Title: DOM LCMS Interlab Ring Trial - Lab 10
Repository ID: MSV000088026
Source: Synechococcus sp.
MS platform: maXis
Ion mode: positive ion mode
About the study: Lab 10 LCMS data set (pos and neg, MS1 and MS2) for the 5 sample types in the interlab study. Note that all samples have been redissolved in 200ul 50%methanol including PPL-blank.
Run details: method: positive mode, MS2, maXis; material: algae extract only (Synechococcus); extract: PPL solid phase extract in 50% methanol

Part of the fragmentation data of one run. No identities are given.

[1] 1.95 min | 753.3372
```text
204.0864:10000
261.1442:2983
186.0761:1183
168.0655:1074
290.1227:884
205.0908:738
493.1987:613
170.1204:374
494.2005:358
```

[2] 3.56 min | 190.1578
```text
146.0953:10000
147.1029:7002
190.1584:3447
148.1092:1205
160.1098:1043
149.0837:968
```

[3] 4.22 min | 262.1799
```text
262.1803:10000
148.0753:3364
145.1021:1318
149.0938:1087
146.0940:1047
190.0845:887
177.0543:807
167.1084:568
178.0853:568
177.0763:488
174.1303:480
```

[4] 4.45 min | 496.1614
```text
235.1089:10000
161.0723:6978
236.1117:1011
237.1056:773
162.0749:768
253.1181:468
179.0807:428
191.0026:271
163.0702:255
```

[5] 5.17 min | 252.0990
```text
147.0564:10000
149.0533:2094
175.0517:1292
159.0388:435
```

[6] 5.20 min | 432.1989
```text
235.1093:10000
161.0724:8657
163.0694:1321
237.1057:1005
162.0759:948
236.1135:643
270.1490:332
179.0835:300
```

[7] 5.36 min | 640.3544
```text
478.3017:10000
640.3510:2439
479.3045:2412
202.1238:592
227.1250:538
480.3072:529
```

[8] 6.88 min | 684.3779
```text
325.2372:10000
326.2413:1731
251.2005:1522
279.2001:360
335.1835:343
```

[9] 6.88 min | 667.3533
```text
325.2375:10000
251.2003:3247
326.2413:1624
252.2033:1094
327.2471:529
```

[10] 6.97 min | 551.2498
```text
155.1055:10000
223.2050:3853
325.2367:1039
224.2069:887
251.1992:887
209.0095:768
190.9985:760
156.1104:718
326.2408:515
227.1302:464
```

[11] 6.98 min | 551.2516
```text
155.1060:10000
223.2050:5522
325.2369:3069
190.9998:1088
251.2009:1003
233.1871:886
149.1315:725
205.1945:666
153.1266:641
155.1467:514
224.2060:481
151.0051:464
```

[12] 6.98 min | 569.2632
```text
155.1060:10000
325.2370:9575
223.2043:3879
251.2013:2395
326.2403:1357
224.2080:1053
269.2130:931
205.1942:900
233.1895:789
156.1099:547
551.2509:458
327.2520:316
354.2344:316
149.1325:311
153.1258:295
```

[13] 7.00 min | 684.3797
```text
325.2370:10000
326.2402:1669
155.1066:1029
251.2003:716
223.2054:386
343.2480:305
```

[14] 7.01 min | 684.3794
```text
325.2374:10000
326.2397:2566
155.1061:1044
251.1986:839
223.2048:718
343.2499:389
163.0569:269
327.2468:226
567.3259:209
```

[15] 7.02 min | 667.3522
```text
325.2375:10000
155.1065:1731
251.1985:1422
326.2396:1378
223.2036:942
327.2513:374
252.2037:339
156.1089:317
343.2503:308
540.0974:308
224.2098:291
155.0896:269
360.1584:242
```

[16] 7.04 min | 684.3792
```text
325.2369:10000
251.2002:1760
326.2411:1407
343.2475:301
327.2497:275
```

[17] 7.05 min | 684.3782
```text
325.2367:10000
326.2401:1841
251.2001:1320
343.2469:402
```

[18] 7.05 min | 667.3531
```text
325.2372:10000
251.1999:2937
326.2406:1566
```

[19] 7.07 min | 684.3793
```text
325.2367:10000
326.2404:1880
251.2001:1755
343.2465:371
252.2038:296
233.1899:216
```

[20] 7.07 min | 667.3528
```text
325.2373:10000
251.2000:2568
326.2411:1672
343.2481:278
327.2443:210
```

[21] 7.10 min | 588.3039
```text
327.2526:10000
271.2264:4912
328.2563:1998
553.2679:1174
253.2156:825
272.2293:791
237.2209:674
325.2375:658
217.1922:608
251.2022:491
343.0688:483
```

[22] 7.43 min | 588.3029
```text
327.2526:10000
328.2545:1460
271.2253:1384
235.2064:856
553.2674:831
253.2182:621
500.2568:579
529.2991:562
259.1551:554
225.2225:503
363.2518:486
207.0795:478
```

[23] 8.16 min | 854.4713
```text
495.3313:10000
496.3349:2465
325.2379:1957
245.1374:1755
227.1276:1483
251.1985:875
513.3439:751
497.3366:721
269.2112:526
326.2406:384
```

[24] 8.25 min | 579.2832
```text
183.1371:10000
251.2366:6157
169.1576:3938
279.2313:1836
353.2675:1650
252.2404:1016
184.1412:862
190.9999:808
297.2435:666
170.1607:475
151.1479:432
354.2725:427
579.2823:398
209.0120:376
280.2349:370
265.0388:327
233.2253:293
183.0978:253
217.0788:216
261.2180:216
181.1211:205
```

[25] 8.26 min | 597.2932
```text
353.2688:10000
183.1373:7529
251.2365:5195
279.2307:2142
169.1587:1672
354.2719:1501
184.1414:784
252.2401:617
579.2838:486
261.2216:354
297.2432:301
280.2355:292
233.2256:264
```

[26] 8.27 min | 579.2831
```text
183.1373:10000
251.2361:4714
169.1586:3318
279.2315:1581
353.2678:1562
184.1402:1147
190.9999:933
252.2396:850
233.2269:762
261.2223:696
170.1602:394
280.2333:363
151.1466:337
354.2700:293
243.2099:285
173.1331:250
209.0125:241
```

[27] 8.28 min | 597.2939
```text
353.2683:10000
183.1371:8472
251.2363:6099
279.2319:2678
354.2731:1935
184.1410:1421
169.1575:1027
280.2350:964
252.2402:722
191.0004:717
261.2201:717
153.1259:485
579.2775:474
233.2260:468
167.1072:406
245.2263:350
580.2868:321
```

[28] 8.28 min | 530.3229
```text
262.1183:10000
530.3217:1460
263.1206:1373
220.0712:972
218.1289:732
234.1228:501
176.0813:363
217.0974:354
251.1998:276
351.2542:243
277.2181:204
```

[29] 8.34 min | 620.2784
```text
393.2615:10000
394.2641:2124
397.2203:662
237.1057:620
601.2584:592
415.2348:585
341.0505:564
419.1492:460
586.3317:425
230.9966:418
228.1521:404
375.2454:404
```

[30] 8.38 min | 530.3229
```text
262.1185:10000
530.3226:1543
263.1211:1522
220.0706:1337
218.1277:1034
176.0817:828
234.1243:597
202.0603:509
244.1074:215
262.0932:206
149.0346:200
```
